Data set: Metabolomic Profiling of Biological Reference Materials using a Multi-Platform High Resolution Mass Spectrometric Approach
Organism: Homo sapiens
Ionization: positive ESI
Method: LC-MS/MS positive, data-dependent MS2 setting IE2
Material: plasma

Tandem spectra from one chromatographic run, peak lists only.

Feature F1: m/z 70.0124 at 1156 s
# Ion m/z,Rel. Int.
53.0388,2
56.9650,100
58.5047,6
66.7108,2
67.5099,27

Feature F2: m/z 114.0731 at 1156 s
# Ion m/z,Rel. Int.
55.9345,1
72.0808,1
72.9371,100
73.0467,2
90.9476,64
91.0572,6
108.9582,17

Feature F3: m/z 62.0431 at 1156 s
# Ion m/z,Rel. Int.
56.7597,4
58.9707,4
58.9979,4
59.5214,12
62.0432,100

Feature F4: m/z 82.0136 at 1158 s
# Ion m/z,Rel. Int.
53.0025,9
56.9650,12
58.9980,30
69.0144,3
71.0291,100
77.0083,30
80.0342,28
80.0576,7

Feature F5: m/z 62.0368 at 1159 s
# Ion m/z,Rel. Int.
53.5461,6
59.5213,15
62.0368,100

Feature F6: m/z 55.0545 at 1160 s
# Ion m/z,Rel. Int.
51.0232,2
53.0025,17
53.0389,37
55.0545,100

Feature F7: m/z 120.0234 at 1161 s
# Ion m/z,Rel. Int.
60.9869,3
61.9278,3
62.9238,2
78.9305,17
78.9969,7
92.0492,4
92.0576,2
95.9511,2
96.9411,13
97.0075,68
102.0219,4
114.9515,3
120.0235,100

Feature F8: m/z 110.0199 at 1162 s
# Ion m/z,Rel. Int.
68.9822,11
69.9295,6
82.0651,42
86.9926,42
87.0039,53
96.0088,8
100.0240,39
105.0030,100

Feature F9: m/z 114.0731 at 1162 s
# Ion m/z,Rel. Int.
55.9345,1
72.0807,1
72.9370,100
73.0466,2
90.9475,65
91.0571,7
108.9580,17

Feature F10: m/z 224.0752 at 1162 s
# Ion m/z,Rel. Int.
73.8925,3
98.9551,5
116.9659,30
139.9818,46
142.9817,17
156.9972,96
159.0129,21
182.0288,10
183.0125,5
185.0286,11
197.0283,32
199.0440,100
199.8202,4
200.9726,4
201.0598,46
224.0764,6

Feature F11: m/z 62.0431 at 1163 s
# Ion m/z,Rel. Int.
51.8515,4
58.3563,4
58.9980,4
59.5212,9
62.0431,100

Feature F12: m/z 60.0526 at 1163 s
# Ion m/z,Rel. Int.
60.0446,100
60.0809,24
